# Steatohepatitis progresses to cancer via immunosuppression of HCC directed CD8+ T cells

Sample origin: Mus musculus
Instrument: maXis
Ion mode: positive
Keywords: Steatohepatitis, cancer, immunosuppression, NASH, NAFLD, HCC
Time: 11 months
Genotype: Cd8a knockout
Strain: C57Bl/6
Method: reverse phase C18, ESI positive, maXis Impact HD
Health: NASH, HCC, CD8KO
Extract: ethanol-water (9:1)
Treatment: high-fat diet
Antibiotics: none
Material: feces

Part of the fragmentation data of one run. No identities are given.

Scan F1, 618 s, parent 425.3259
425.324;9999,
331.219;2683,
165.095;884,
423.338;622,
345.287;534,
341.200;505,
249.233;428,
313.214;428,
387.296;350,
183.152;340,
295.195;330,
95.085;301,
203.141;301,
354.236;301

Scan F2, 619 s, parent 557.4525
301.215;9999,
302.215;2680,
554.260;1027,
555.371;682,
557.445;643,
145.103;454,
537.399;447,
313.272;439,
555.329;423,
319.253;360,
342.241;313

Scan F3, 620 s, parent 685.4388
685.440;9999,
427.319;2549,
683.526;1146,
428.324;1087,
395.308;988,
144.102;909,
203.119;820,
243.151;820,
242.140;810,
683.448;721,
396.312;682,
683.392;672,
683.069;563,
611.354;504

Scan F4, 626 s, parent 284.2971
284.298;9999,
181.165;251,
226.103;200,
116.105;180,
223.882;148,
111.119;142,
186.185;116,
223.128;110,
99.115;103,
209.184;90,
265.259;90,
186.150;71

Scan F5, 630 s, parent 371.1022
355.069;9999,
285.014;6899,
357.063;5698,
356.069;5297,
369.365;4699,
268.981;3950,
286.018;3850,
266.999;3349,
369.302;2649,
301.063;1899,
91.057;1650,
199.139;1650,
362.761;1650,
121.099;1600

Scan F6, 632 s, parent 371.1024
355.070;9999,
285.013;4956,
356.072;4653,
369.354;2739,
371.101;2651,
303.019;1957,
267.008;1609,
91.059;1434,
268.979;1434,
268.279;1305,
83.009;1261,
95.083;1218,
150.045;1044,
153.041;1044

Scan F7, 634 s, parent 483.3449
483.346;9999,
481.369;1532,
481.322;632,
480.376;545,
480.513;403,
340.325;316,
224.180;308,
420.914;300,
322.749;284,
359.262;284,
177.136;276,
341.232;269,
463.384;261,
231.214;253

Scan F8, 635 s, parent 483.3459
483.344;9999,
481.368;2795,
341.236;1614,
123.055;1499,
321.213;1383,
481.239;1153,
188.069;1009,
481.508;980,
481.324;951,
130.064;864,
188.104;835,
124.041;807,
285.185;807,
342.730;807

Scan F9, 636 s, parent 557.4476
378.293;9999,
557.450;4355,
378.794;4143,
245.162;1293,
359.246;835,
398.808;784,
223.055;683,
379.298;677,
415.285;677,
341.237;581,
342.241;423,
371.105;412,
131.003;361,
267.270;344

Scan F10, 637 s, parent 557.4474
378.290;9999,
378.794;5551,
557.444;3689,
245.162;1992,
359.251;1120,
223.055;1088,
341.239;928,
254.168;896,
379.296;800,
380.295;736,
130.999;616,
149.013;592,
415.278;592,
299.060;472

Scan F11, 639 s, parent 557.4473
378.292;9999,
378.793;4951,
557.447;4951,
379.296;1815,
341.239;1758,
359.256;1650,
245.163;1116,
415.272;1088,
223.055;1029,
323.230;1000,
112.030;845,
167.023;660,
95.087;573,
341.309;563

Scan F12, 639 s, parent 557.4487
378.293;9999,
557.451;4016,
378.794;3811,
245.164;1194,
379.291;1170,
359.249;1061,
149.014;893,
433.279;736,
341.236;699,
254.173;663,
341.317;627,
555.370;603,
555.449;591,
415.277;555

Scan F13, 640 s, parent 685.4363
685.437;9999,
683.499;803,
611.357;561,
682.564;518,
281.251;408,
327.226;408,
250.270;394,
611.689;365,
682.479;357,
307.134;350,
291.213;328,
199.121;299,
221.135;292,
683.552;284

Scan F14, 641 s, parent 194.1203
194.119;9999,
135.047;2451,
115.060;1245,
136.050;1167,
176.103;1012

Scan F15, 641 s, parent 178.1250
178.125;9999,
91.049;1086,
107.057;668

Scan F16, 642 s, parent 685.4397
685.437;9999,
683.500;688,
169.135;492,
355.268;465,
215.143;438,
187.155;376,
683.429;376,
682.547;367,
682.519;358,
182.063;349,
518.398;349,
475.095;331,
618.002;331,
618.034;313

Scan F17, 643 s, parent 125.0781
80.048;9999,
116.985;8291,
84.047;5608

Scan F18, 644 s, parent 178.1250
178.123;9999,
119.049;1094,
155.982;687

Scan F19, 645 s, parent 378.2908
378.291;9999,
341.310;8261,
149.011;2986,
131.004;2639,
121.032;2291,
194.028;2291,
223.058;2291,
99.020;2221,
258.217;2221,
122.975;2014,
359.245;2014,
130.160;1805,
185.014;1805,
251.124;1805

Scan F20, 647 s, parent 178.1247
178.125;9999,
119.051;1362,
126.975;522,
138.096;466,
84.937;410,
172.948;410

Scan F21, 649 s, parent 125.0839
115.965;9999,
84.054;8503,
83.060;5500

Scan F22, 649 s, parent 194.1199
194.121;9999,
135.045;2915,
172.976;1017,
134.061;610,
107.048;576

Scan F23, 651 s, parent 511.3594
511.361;9999,
508.552;2563,
509.348;1592,
509.592;1051,
509.541;908,
142.029;732,
490.701;669,
508.382;669,
318.041;653,
158.150;557,
417.339;494,
142.015;478,
509.837;462,
169.100;430

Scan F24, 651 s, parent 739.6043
381.299;9999,
184.075;3515,
382.308;1913,
736.565;1260,
737.558;733,
735.579;721,
737.416;573,
204.097;493,
290.086;481,
371.253;481,
737.497;481,
557.402;458,
379.273;447,
140.067;435

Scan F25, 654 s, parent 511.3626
511.366;9999,
142.030;1177,
509.324;1164,
508.558;1051,
509.590;876,
142.944;726,
369.356;626,
175.149;450,
235.114;413,
284.300;413,
481.401;413,
398.244;388,
340.288;363,
237.191;350

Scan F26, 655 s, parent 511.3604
511.362;9999,
509.360;1680,
508.552;1647,
509.552;665,
139.102;480,
133.986;403,
189.022;403,
278.080;403,
364.945;403,
509.853;392,
361.318;371,
148.119;349,
373.327;349,
379.235;338

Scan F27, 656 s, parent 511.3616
511.361;9999,
509.369;1046,
508.547;944,
493.392;574,
508.598;431,
142.024;390,
139.018;380,
508.267;359,
121.096;338,
161.137;308,
282.320;308,
509.541;297,
191.000;287,
509.284;287

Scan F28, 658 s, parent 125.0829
125.085;9999,
115.964;3476,
85.042;863,
78.036;839,
116.981;791,
84.959;671

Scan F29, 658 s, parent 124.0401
124.040;9999,
124.087;8798,
123.092;2135,
123.056;1108,
122.945;163

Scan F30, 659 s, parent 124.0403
124.041;9999,
103.011;428

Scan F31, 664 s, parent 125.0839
125.083;9999,
116.972;1190,
84.044;1095,
102.970;952

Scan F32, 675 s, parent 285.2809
235.904;9999,
83.050;9486,
85.095;7690,
81.068;7434,
244.142;7434,
121.107;6664,
152.057;5643,
210.887;4358,
215.181;3589,
87.095;3078,
268.293;3078

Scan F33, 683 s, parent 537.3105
537.310;9999,
282.282;785,
284.299;517,
81.069;441,
466.971;421,
367.152;412,
535.355;412,
300.289;393,
324.314;364,
189.131;345,
194.145;326,
197.078;316,
299.221;307,
329.281;297

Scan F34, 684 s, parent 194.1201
194.119;9999,
135.045;1609,
111.058;992,
108.980;804,
154.968;778,
149.877;724,
167.129;617,
152.058;563

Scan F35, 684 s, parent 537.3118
537.314;9999,
264.276;576,
284.296;450,
535.364;440,
535.430;440,
519.372;419,
259.137;408,
163.138;388,
175.101;388,
282.289;388,
280.252;366,
283.280;356,
340.366;345,
125.099;335

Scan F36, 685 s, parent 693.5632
693.570;9999,
355.261;1944,
356.269;1250,
554.512;1157,
374.280;1095,
691.459;1080,
278.223;1019,
283.261;987,
690.596;895,
691.525;895,
149.130;803,
147.122;771,
354.244;695,
353.269;663

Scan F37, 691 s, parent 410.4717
410.474;9999,
367.210;1063,
215.789;411,
376.387;399,
242.285;386,
266.295;374,
299.280;362,
408.297;362,
211.076;338,
140.982;314,
126.982;302,
153.023;302,
189.008;254,
293.066;254

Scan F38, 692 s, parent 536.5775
536.577;9999,
284.296;756,
533.384;438,
278.248;279,
534.569;252,
282.285;246,
273.073;197,
402.392;191,
517.450;191,
161.047;186,
219.181;186,
291.209;186,
300.262;181,
281.267;175

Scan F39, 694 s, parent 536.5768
536.578;9999,
284.297;1045,
282.285;644,
285.304;454,
177.057;439,
534.367;379,
106.067;341,
135.117;333,
119.093;326,
276.174;326,
382.411;311,
533.392;311,
228.238;303,
282.241;303

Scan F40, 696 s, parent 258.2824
258.280;9999,
215.090;1139,
233.899;1089,
124.102;990,
177.132;990,
211.082;940,
178.112;842,
231.160;792

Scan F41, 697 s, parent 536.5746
536.576;9999,
495.294;389,
282.285;322,
161.101;316,
300.289;316,
533.341;280,
283.284;255,
186.861;249,
145.029;225,
516.019;219,
264.270;213,
284.297;201,
475.378;195,
528.537;195

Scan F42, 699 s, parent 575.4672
101.072;9999,
573.445;8056,
389.342;5048,
575.476;5048,
572.438;4611,
557.451;3884,
559.464;3884,
133.103;2717,
543.478;2427,
109.104;2232,
213.161;2232,
561.487;2232,
173.136;2136,
542.456;1990

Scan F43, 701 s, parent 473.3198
473.325;9999,
361.195;8983,
471.341;7895,
249.069;7143,
417.252;4135,
305.131;2030,
306.131;1354,
187.117;1203,
248.974;1203,
299.256;1203,
300.263;1203,
440.043;1165,
346.882;977,
333.153;940

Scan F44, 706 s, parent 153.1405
153.142;9999,
110.075;1413,
113.034;859

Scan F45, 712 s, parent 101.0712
101.073;9999,
89.005;2448

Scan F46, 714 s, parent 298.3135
298.314;9999,
216.134;1018,
242.116;579,
124.998;519,
240.178;459,
151.150;399,
95.085;359

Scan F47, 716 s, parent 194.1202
194.118;9999,
135.044;1872,
136.093;1553,
139.088;1141,
167.068;867,
151.098;548

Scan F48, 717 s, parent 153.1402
153.141;9999,
112.092;600,
127.085;600,
126.068;450

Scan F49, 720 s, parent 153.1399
153.141;9999,
113.073;921,
111.068;588,
151.152;435

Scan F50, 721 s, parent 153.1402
153.141;9999,
124.085;881,
111.060;814

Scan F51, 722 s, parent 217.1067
217.108;9999,
138.094;1067,
176.085;1067,
135.093;909,
153.937;909,
174.108;830,
175.103;790

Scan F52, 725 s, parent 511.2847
142.939;9999,
508.548;3266,
511.286;3188,
509.317;2278,
319.265;1960,
256.270;1030,
160.954;911,
235.167;871,
340.305;871,
144.936;752,
175.149;713,
83.088;614,
223.169;574,
471.264;574

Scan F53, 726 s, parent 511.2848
142.941;9999,
508.549;5551,
511.284;3862,
509.586;2152,
509.548;2029,
509.322;1614,
127.077;1418,
160.950;1052,
319.267;904,
223.170;831,
509.372;831,
509.412;831,
165.095;807,
509.194;782

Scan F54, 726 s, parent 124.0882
124.088;9999,
107.061;149

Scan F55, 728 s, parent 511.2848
142.940;9999,
508.545;4448,
511.287;2785,
509.556;2433,
509.326;1767,
137.111;956,
160.952;810,
191.188;810,
373.278;769,
279.231;748,
509.250;707,
150.070;665,
319.262;665,
141.095;644

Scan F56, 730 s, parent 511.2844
142.941;9999,
511.287;2912,
508.544;2171,
459.355;859,
508.590;787,
133.104;740,
353.325;740,
226.074;716,
418.213;716,
351.134;692,
292.104;668,
113.095;644,
162.950;620,
197.084;620

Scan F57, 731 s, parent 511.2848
142.941;9999,
508.549;5566,
511.289;4672,
160.949;3254,
509.592;1654,
509.315;1365,
467.381;1076,
256.265;1050,
339.287;971,
509.549;918,
509.760;840,
118.093;814,
428.411;814,
453.253;787

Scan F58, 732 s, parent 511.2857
142.940;9999,
508.547;3884,
509.548;2103,
508.589;1877,
509.291;1489,
511.279;1456,
194.169;1230,
509.579;1230,
101.911;1068,
508.672;1003,
182.068;939,
162.991;906,
203.076;842,
229.107;777

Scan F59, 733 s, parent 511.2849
142.941;9999,
508.556;6728,
511.289;2614,
509.560;2539,
256.270;1654,
499.350;1307,
420.321;1038,
509.423;1038,
85.104;1000,
194.925;1000,
207.177;1000,
311.257;961,
339.293;961,
507.408;961

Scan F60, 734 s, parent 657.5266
655.525;9999,
615.398;997,
654.519;798,
654.467;718,
655.624;651,
263.242;558,
166.126;545,
618.643;505,
152.085;492,
263.118;479,
557.323;479,
640.913;439,
145.085;372,
151.148;372

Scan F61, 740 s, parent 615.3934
613.511;9999,
615.388;4703,
613.456;3059,
279.227;2740,
337.173;2556,
163.156;2465,
277.212;2465,
473.391;2328,
153.021;2146,
487.373;2054,
154.079;2009,
200.030;2009,
184.075;1826,
431.304;1826

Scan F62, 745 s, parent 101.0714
101.071;9999,
88.996;828

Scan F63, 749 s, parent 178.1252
178.124;9999,
119.051;1866,
119.035;613,
106.064;529,
160.087;529,
137.091;474,
136.087;390

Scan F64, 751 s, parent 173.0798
173.081;9999,
130.062;3698,
132.066;1093,
130.106;707

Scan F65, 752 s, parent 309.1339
307.193;9999,
137.140;9531,
226.141;8371,
181.092;6047,
241.123;5814,
264.249;5814,
268.159;5580,
290.181;5349,
213.143;4884,
101.065;4419,
193.111;4185

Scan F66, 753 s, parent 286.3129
286.313;9999,
98.104;1324,
279.908;1324,
263.884;1045,
82.077;975,
173.135;906,
243.889;906,
280.871;906,
124.091;871,
242.851;732,
176.123;662,
176.862;662,
261.901;662,
85.099;627

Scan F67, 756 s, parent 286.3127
286.314;9999,
261.903;2134,
217.915;1255,
126.948;1213,
134.097;1130,
239.883;1088,
174.101;1046,
228.897;1046,
253.902;1046,
227.129;962,
256.884;962,
85.101;920,
268.265;920,
279.905;879

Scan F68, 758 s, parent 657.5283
657.537;9999,
655.523;9027,
654.516;834,
654.469;517,
277.181;454,
235.133;443,
118.131;433,
625.408;433,
108.086;401,
149.002;380,
314.291;370,
335.206;370,
257.050;348,
127.047;338

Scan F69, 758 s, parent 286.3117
286.311;9999,
228.164;1814,
242.158;1581,
256.276;1302,
261.899;1302,
263.898;1302,
210.894;1163,
186.826;1116,
243.192;1116,
246.907;1116,
202.091;1070,
252.210;1070,
180.172;1023,
243.888;1023

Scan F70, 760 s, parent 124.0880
124.088;9999,
96.104;118,
116.967;112,
107.000;81

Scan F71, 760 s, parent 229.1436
229.144;9999,
189.114;1975,
204.997;972,
181.979;909,
210.135;815,
148.090;784,
140.083;564,
226.783;502

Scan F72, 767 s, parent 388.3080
106.067;9999,
107.068;3044,
372.290;1842,
386.295;1390,
147.963;1316,
189.012;940,
184.893;902,
241.059;902,
209.018;865,
368.146;827,
368.351;827,
269.966;789,
120.080;752,
161.111;752

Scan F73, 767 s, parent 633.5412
633.541;9999,
631.484;2418,
631.523;1459,
630.504;1288,
323.260;1044,
525.477;844,
631.439;773,
421.377;644,
527.492;629,
536.298;601,
618.500;572,
146.103;558,
279.095;529,
617.505;515

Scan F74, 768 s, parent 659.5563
657.544;9999,
659.557;6650,
523.477;3132,
656.529;1853,
656.482;485,
524.479;303

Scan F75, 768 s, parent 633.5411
633.542;9999,
631.442;1936,
630.515;1626,
631.488;1496,
631.538;1225,
543.470;697,
263.248;671,
279.232;658,
525.467;632,
613.545;542,
206.137;529,
366.270;529,
342.204;503,
515.480;490

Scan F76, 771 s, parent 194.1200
194.118;9999,
135.044;2888,
97.976;1011,
176.072;975,
151.010;867,
150.057;794,
177.103;650,
163.088;614

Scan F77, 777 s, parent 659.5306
657.544;9999,
659.535;8066,
523.471;3647,
656.530;2325,
576.458;634,
144.071;518,
134.024;507,
334.239;486,
235.104;465,
215.163;391,
620.436;391,
180.155;370,
304.324;370,
531.774;370

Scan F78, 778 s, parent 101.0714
101.071;9999,
100.076;1200,
100.510;341,
100.762;207

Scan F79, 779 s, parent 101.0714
101.071;9999,
101.036;796,
100.079;503

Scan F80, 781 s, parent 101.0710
101.071;9999,
100.075;1465

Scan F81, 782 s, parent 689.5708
689.572;9999,
686.480;2549,
164.009;1258,
687.555;1249,
687.497;1077,
686.535;1067,
545.452;795,
549.500;695,
686.389;614,
223.132;503,
434.348;453,
95.091;423,
630.483;393,
490.454;373

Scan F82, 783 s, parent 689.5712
689.568;9999,
686.477;1798,
687.563;1683,
686.545;1054,
686.569;1042,
549.492;973,
164.008;928,
101.074;905,
687.407;870,
687.476;870,
120.968;802,
523.475;687,
223.134;584,
201.153;538

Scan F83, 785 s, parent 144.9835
144.985;9999,
121.967;8617,
123.966;4074,
131.961;1413,
122.010;943,
86.038;707,
124.066;707,
122.963;673,
86.098;640,
103.121;572,
87.017;438

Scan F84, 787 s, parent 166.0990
166.098;9999,
124.085;3921,
83.060;2512,
120.080;2246,
125.067;1673,
125.090;1454,
131.054;1322,
136.087;1101,
84.045;969,
96.921;969,
123.089;661,
148.097;529

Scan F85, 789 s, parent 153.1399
153.140;9999,
126.066;699,
111.093;638,
113.053;638,
106.048;577,
139.052;547

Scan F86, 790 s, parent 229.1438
229.143;9999,
158.968;451,
187.062;451,
148.082;367,
153.139;367,
119.976;351,
185.172;351,
187.101;334,
124.080;317,
166.044;200

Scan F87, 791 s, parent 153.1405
153.143;9999,
111.058;1326,
109.078;375

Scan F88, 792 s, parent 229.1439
229.145;9999,
150.965;1197,
212.132;835,
163.965;780,
147.084;752,
181.982;696,
127.972;585,
148.085;557,
172.095;557,
179.978;557,
144.083;529,
142.993;501,
165.991;474,
143.064;446

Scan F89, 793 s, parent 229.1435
229.146;9999,
186.985;1721,
163.965;1428,
149.071;1039,
181.975;714,
174.128;617,
188.143;617,
197.085;422

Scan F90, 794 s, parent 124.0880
124.088;9999,
80.057;171

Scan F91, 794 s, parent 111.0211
98.006;9999,
106.015;7566,
97.011;5513,
100.015;2897,
109.021;2897,
107.007;2709
